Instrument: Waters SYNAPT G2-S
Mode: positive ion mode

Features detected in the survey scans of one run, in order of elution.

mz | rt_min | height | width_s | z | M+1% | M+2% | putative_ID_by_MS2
837.145 | 21.40 | 5.1e2 | 2 | - | - | - |
478.267 | 21.40 | 6.5e2 | 3 | - | - | - |
434.241 | 21.40 | 5.3e2 | 2 | - | - | - |
912.167 | 21.42 | 2.0e3 | 11 | 1 | 37 | - |
854.125 | 21.42 | 1.4e3 | 14 | 1 | 28 | - |
450.820 | 21.43 | 6.4e2 | 9 | - | - | - |
551.386 | 21.43 | 5.0e2 | 5 | - | - | - |
840.175 | 21.43 | 4.9e2 | 2 | - | - | - |
661.312 | 21.47 | 5.1e2 | 2 | - | - | - |
372.756 | 21.47 | 5.4e2 | 1 | - | - | - |
870.328 | 21.48 | 7.9e2 | 6 | - | - | - |
620.293 | 21.49 | 1.6e3 | 6 | 1 | 29 | - |
912.169 | 21.49 | 1.5e3 | 5 | - | - | - |
661.318 | 21.49 | 1.0e3 | 7 | - | - | - |
551.388 | 21.49 | 5.2e2 | 6 | - | - | - |
317.200 | 21.55 | 4.8e2 | 5 | - | - | - |
850.166 | 21.56 | 2.3e4 | 16 | 1 | 26 | - | C26H43N7O17P3S+
768.123 | 21.56 | 7.8e2 | 10 | - | - | - |
869.142 | 21.56 | 4.8e2 | 2 | - | - | - |
432.254 | 21.57 | 2.3e3 | 108 | - | - | - |
888.121 | 21.57 | 7.7e2 | 3 | - | - | - |
661.322 | 21.57 | 6.9e2 | 1 | - | - | - |
839.174 | 21.58 | 7.7e2 | 2 | - | - | - |
888.114 | 21.58 | 6.7e2 | 11 | 1 | 40 | 29 |
434.247 | 21.58 | 7.7e2 | 1 | - | - | - |
309.328 | 21.59 | 7.9e2 | 3 | - | - | - |
588.381 | 21.59 | 5.1e2 | 13 | 1 | 58 | - |
837.153 | 21.59 | 4.8e2 | 10 | - | - | - |
473.827 | 21.60 | 5.7e2 | 3 | - | - | - |
633.389 | 21.60 | 6.1e2 | 3 | - | - | - |
444.560 | 21.61 | 7.8e2 | 10 | - | - | - |
474.326 | 21.61 | 5.0e2 | 2 | - | - | - |
285.336 | 21.62 | 2.4e3 | 60 | - | - | - |
348.327 | 21.62 | 1.3e3 | 7 | - | - | - |
854.129 | 21.62 | 7.3e2 | 4 | - | - | - |
853.168 | 21.63 | 8.8e2 | 3 | - | - | - |
467.123 | 21.63 | 4.8e2 | 3 | - | - | - |
450.820 | 21.65 | 5.4e2 | 13 | 1 | 36 | - |
869.138 | 21.65 | 7.7e2 | 2 | - | - | - |
351.196 | 21.67 | 7.4e2 | 28 | - | - | - |
434.244 | 21.67 | 5.8e2 | 4 | - | - | - |
570.459 | 21.68 | 6.1e2 | 2 | 1 | 18 | - |
839.174 | 21.68 | 6.2e2 | 2 | - | - | - |
890.122 | 21.68 | 5.1e2 | 3 | - | - | - |
434.238 | 21.68 | 6.4e2 | 8 | - | - | - |
433.258 | 21.69 | 6.4e2 | 2 | 1 | 23 | - |
768.123 | 21.69 | 5.8e2 | 11 | - | - | - |
888.113 | 21.69 | 5.7e2 | 4 | - | - | - |
912.169 | 21.73 | 5.6e2 | 7 | - | - | - |
451.324 | 21.74 | 5.4e2 | 3 | - | - | - |
309.327 | 21.77 | 7.5e2 | 5 | - | - | - |
870.147 | 21.77 | 5.4e2 | 4 | - | - | - |
346.311 | 21.77 | 5.1e2 | 4 | - | - | - |
473.325 | 21.77 | 1.0e3 | 25 | - | - | - |
869.142 | 21.79 | 7.4e2 | 6 | 1 | 56 | - |
872.149 | 21.79 | 2.2e3 | 6 | - | - | - |
633.394 | 21.80 | 5.4e2 | 3 | - | - | - |
868.140 | 21.80 | 2.8e3 | 18 | - | - | - |
890.126 | 21.80 | 9.1e2 | 3 | - | - | - |
855.183 | 21.81 | 5.0e2 | 1 | - | - | - |
853.184 | 21.81 | 5.5e3 | 17 | - | - | - |
473.829 | 21.81 | 5.7e2 | 5 | 2 | 35 | - |
875.166 | 21.81 | 5.5e2 | 6 | - | - | - |
317.198 | 21.81 | 5.1e2 | 2 | - | - | - |
507.327 | 21.83 | 5.0e2 | 3 | - | - | - |
852.181 | 21.83 | 2.2e4 | 18 | - | - | - |
854.183 | 21.84 | 1.9e3 | 14 | - | - | - |
473.329 | 21.85 | 5.8e2 | 3 | - | - | - |
891.125 | 21.85 | 5.5e2 | 2 | - | - | - |
890.131 | 21.86 | 6.8e2 | 4 | - | - | - |
170.129 | 21.89 | 4.9e2 | 3 | - | - | - |
874.160 | 21.90 | 1.9e3 | 18 | - | - | - |
240.233 | 21.90 | 4.9e2 | 3 | - | - | - |
473.325 | 21.91 | 1.0e3 | 23 | - | - | - |
514.244 | 21.91 | 5.0e2 | 2 | - | - | - |
869.142 | 21.91 | 6.6e2 | 2 | - | - | - |
445.568 | 21.91 | 5.9e2 | 10 | 2 | 52 | - |
333.338 | 21.92 | 5.3e2 | 1 | - | - | - |
658.509 | 21.92 | 5.2e2 | 1 | - | - | - |
513.241 | 21.92 | 1.6e3 | 10 | - | - | - |
383.270 | 21.92 | 4.7e2 | 7 | - | - | - |
450.820 | 21.93 | 5.6e2 | 9 | - | - | - |
535.221 | 21.93 | 7.5e2 | 4 | - | - | - |
894.126 | 21.93 | 6.1e2 | 2 | 1 | 61 | - |
890.129 | 21.93 | 5.9e2 | 7 | - | - | - |
415.265 | 21.93 | 5.1e2 | 4 | - | - | - |
850.166 | 21.94 | 2.6e3 | 9 | - | - | - |
633.393 | 21.94 | 5.6e2 | 2 | - | - | - |
309.327 | 21.96 | 6.6e2 | 8 | - | - | - |
415.261 | 21.96 | 5.4e2 | 5 | 1 | 45 | - |
371.102 | 21.96 | 5.2e2 | 7 | - | - | - |
839.168 | 21.96 | 1.0e3 | 33 | - | - | - |
467.123 | 21.97 | 6.1e2 | 7 | 1 | 28 | - |
346.312 | 21.97 | 6.0e2 | 8 | - | - | - |
888.158 | 21.97 | 7.8e2 | 6 | - | - | - |
434.243 | 22.03 | 5.0e2 | 4 | 1 | 36 | - |
874.172 | 22.03 | 5.2e2 | 3 | 1 | 67 | - |
894.131 | 22.07 | 7.5e2 | 10 | 1 | 32 | - |
349.331 | 22.07 | 8.6e2 | 7 | - | - | - |
873.153 | 22.07 | 2.6e3 | 16 | - | - | - |
